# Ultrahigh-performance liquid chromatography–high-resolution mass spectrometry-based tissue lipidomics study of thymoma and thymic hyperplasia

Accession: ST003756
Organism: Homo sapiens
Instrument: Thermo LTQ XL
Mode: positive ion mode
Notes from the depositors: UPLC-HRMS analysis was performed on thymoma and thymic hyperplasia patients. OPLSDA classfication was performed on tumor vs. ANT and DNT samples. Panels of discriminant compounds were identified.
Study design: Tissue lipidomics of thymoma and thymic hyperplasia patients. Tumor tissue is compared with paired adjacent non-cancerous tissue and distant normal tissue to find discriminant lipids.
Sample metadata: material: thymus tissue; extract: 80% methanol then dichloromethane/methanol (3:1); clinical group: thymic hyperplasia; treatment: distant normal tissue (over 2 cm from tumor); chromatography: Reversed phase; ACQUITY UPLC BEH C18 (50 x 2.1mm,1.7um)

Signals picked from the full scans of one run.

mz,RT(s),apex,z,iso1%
822.682,875,3.4e3,-,-
339.331,875,3.0e3,-,-
178.159,875,2.9e3,-,-
224.957,875,2.9e3,-,-
384.336,876,2.1e4,-,-
522.596,876,1.1e4,-,-
666.602,876,7.4e3,1,45
852.683,876,6.4e3,1,65
792.669,876,6.1e3,-,-
931.777,876,6.1e3,-,-
834.636,876,5.4e3,-,-
384.381,876,4.5e3,-,-
872.717,876,4.3e3,1,60
784.641,876,4.3e3,-,-
804.672,876,3.2e3,-,-
790.699,876,3.1e3,-,-
640.587,877,4.1e4,1,38
205.075,877,1.9e4,-,-
766.654,877,8.7e3,-,-
831.693,877,6.4e3,-,-
781.673,877,5.5e3,-,-
846.701,877,5.2e3,1,74
660.639,877,4.3e3,1,58
384.310,877,3.5e3,-,-
727.628,877,3.4e3,-,-
904.714,877,3.3e3,-,-
668.617,878,1.1e4,1,46
265.008,878,8.1e3,-,-
401.373,878,7.6e3,-,-
429.430,878,5.4e3,-,-
645.541,878,5.1e3,-,-
694.597,879,1.2e4,-,-
635.643,879,6.8e3,1,37
732.591,879,4.9e3,-,-
820.700,879,4.8e3,-,-
428.391,879,4.6e3,-,-
523.599,879,3.5e3,-,-
136.061,879,3.3e3,-,-
758.605,880,2.4e4,1,43
677.691,880,1.2e4,1,36
522.559,880,6.4e3,1,39
808.619,880,5.9e3,1,62
712.607,880,3.2e3,-,-
782.650,880,2.9e3,-,-
197.027,880,2.7e3,-,-
614.571,881,1.1e4,1,42
884.732,881,7.9e3,-,-
287.074,881,6.9e3,-,-
109.076,881,5.2e3,-,-
730.584,881,4.8e3,-,-
1047.795,881,4.5e3,-,-
791.562,881,4.3e3,-,-
471.451,881,3.2e3,-,-
997.310,881,3.1e3,-,-
194.118,881,3.0e3,-,-
426.321,881,2.8e3,-,-
758.624,882,1.1e4,-,-
798.680,882,8.6e3,1,67
200.144,882,7.7e3,-,-
413.265,882,7.5e3,-,-
642.601,882,5.6e3,-,-
178.037,882,4.7e3,-,-
384.336,883,2.4e4,-,-
429.418,883,1.7e4,1,29
830.707,883,1.3e4,1,47
651.676,883,9.9e3,1,47
854.697,883,9.4e3,1,45
619.526,883,6.0e3,-,-
194.060,883,5.0e3,-,-
384.311,883,5.0e3,-,-
958.806,883,3.4e3,-,-
384.399,883,3.2e3,-,-
550.628,883,3.1e3,-,-
810.636,884,5.3e3,1,65
828.683,884,4.5e3,-,-
765.576,884,4.0e3,-,-
685.434,884,2.9e3,-,-
241.542,884,2.7e3,-,-
429.393,885,1.5e4,-,-
471.415,885,4.3e3,-,-
790.670,885,3.7e3,-,-
299.306,885,3.7e3,-,-
294.982,885,3.5e3,-,-
444.423,885,3.5e3,-,-
193.974,885,3.4e3,-,-
996.308,885,3.2e3,-,-
784.620,886,7.8e3,1,49
1046.793,886,6.9e3,-,-
754.654,886,5.6e3,-,-
237.112,886,4.1e3,-,-
948.784,886,2.8e3,-,-
650.635,887,2.3e4,-,-
663.453,887,1.2e4,1,59
764.638,887,1.2e4,1,41
780.633,887,9.8e3,-,-
670.610,887,8.7e3,-,-
790.557,887,7.3e3,-,-
803.701,887,7.3e3,-,-
764.573,887,6.5e3,-,-
786.599,887,5.4e3,-,-
885.735,887,4.2e3,-,-
721.644,887,3.9e3,-,-
684.202,887,3.1e3,-,-
131.118,887,3.0e3,-,-
936.765,887,2.9e3,-,-
300.202,887,2.7e3,-,-
693.686,888,2.4e4,1,47
841.714,888,2.4e4,1,64
121.120,888,8.2e3,-,-
385.341,888,6.6e3,-,-
844.677,888,5.8e3,-,-
736.541,888,5.3e3,-,-
966.155,888,4.1e3,-,-
384.380,888,3.8e3,-,-
618.341,888,3.3e3,-,-
854.708,889,8.0e3,1,51
429.367,889,5.0e3,-,-
117.102,889,4.0e3,-,-
166.086,889,3.8e3,-,-
974.750,889,3.7e3,-,-
265.144,889,3.2e3,-,-
272.222,889,3.1e3,-,-
667.670,890,1.2e4,1,41
604.600,890,6.2e3,-,-
338.322,890,5.8e3,-,-
331.340,890,4.9e3,-,-
884.747,890,4.7e3,-,-
644.595,890,4.4e3,-,-
125.071,890,3.8e3,-,-
229.200,890,3.8e3,-,-
682.567,891,1.1e4,-,-
837.680,891,1.0e4,1,75
910.747,891,1.0e4,1,56
661.537,891,9.2e3,1,49
710.592,891,6.3e3,-,-
710.524,891,4.9e3,-,-
674.646,891,3.7e3,-,-
774.276,891,3.6e3,-,-
784.662,891,2.9e3,-,-
828.691,892,4.3e4,1,34
630.617,892,1.3e4,1,39
816.731,892,8.8e3,-,-
677.512,892,8.0e3,-,-
810.681,892,5.9e3,-,-
767.658,892,5.4e3,-,-
727.627,892,4.1e3,-,-
334.112,892,4.0e3,-,-
902.743,892,3.3e3,-,-
946.771,892,3.3e3,-,-
203.928,892,2.8e3,-,-
384.337,893,1.4e4,-,-
1070.892,893,1.2e4,1,78
338.333,893,1.2e4,-,-
200.145,893,1.1e4,-,-
752.638,893,1.1e4,1,59
885.662,893,1.0e4,1,50
738.623,893,7.7e3,-,-
772.272,893,6.9e3,-,-
170.652,893,6.3e3,-,-
213.005,893,5.8e3,-,-
1096.908,893,5.1e3,-,-
766.691,893,3.7e3,-,-
241.539,893,3.6e3,-,-
920.753,893,3.1e3,-,-
845.680,893,3.1e3,-,-
729.542,893,3.5e4,1,43
685.604,893,2.1e4,-,-
198.273,893,1.5e4,-,-
1048.910,893,8.6e3,1,92
725.646,893,6.4e3,-,-
966.146,893,5.3e3,-,-
1074.923,893,4.7e3,-,-
283.019,893,4.5e3,-,-
618.334,893,4.5e3,-,-
859.722,893,4.4e3,-,-
286.927,893,3.8e3,-,-
578.501,893,3.6e3,-,-
850.712,893,3.3e3,-,-
315.478,893,3.2e3,-,-
279.094,893,2.9e3,-,-
596.596,894,6.6e3,-,-
755.557,894,5.2e3,-,-
750.658,894,4.5e3,-,-
187.047,894,4.2e3,-,-
408.336,894,3.9e3,-,-
764.677,894,3.7e3,-,-
762.659,895,2.9e4,1,57
708.637,895,7.7e3,1,58
385.342,895,7.4e3,-,-
739.584,895,4.7e3,-,-
209.154,895,3.7e3,-,-
318.943,895,3.4e3,-,-
854.670,895,3.2e3,-,-
713.568,896,4.1e4,1,46
782.686,896,5.7e3,-,-
870.694,896,5.2e3,-,-
273.494,896,5.0e3,-,-
739.653,896,4.4e3,-,-
1097.914,896,3.9e3,-,-
809.704,896,3.8e3,-,-
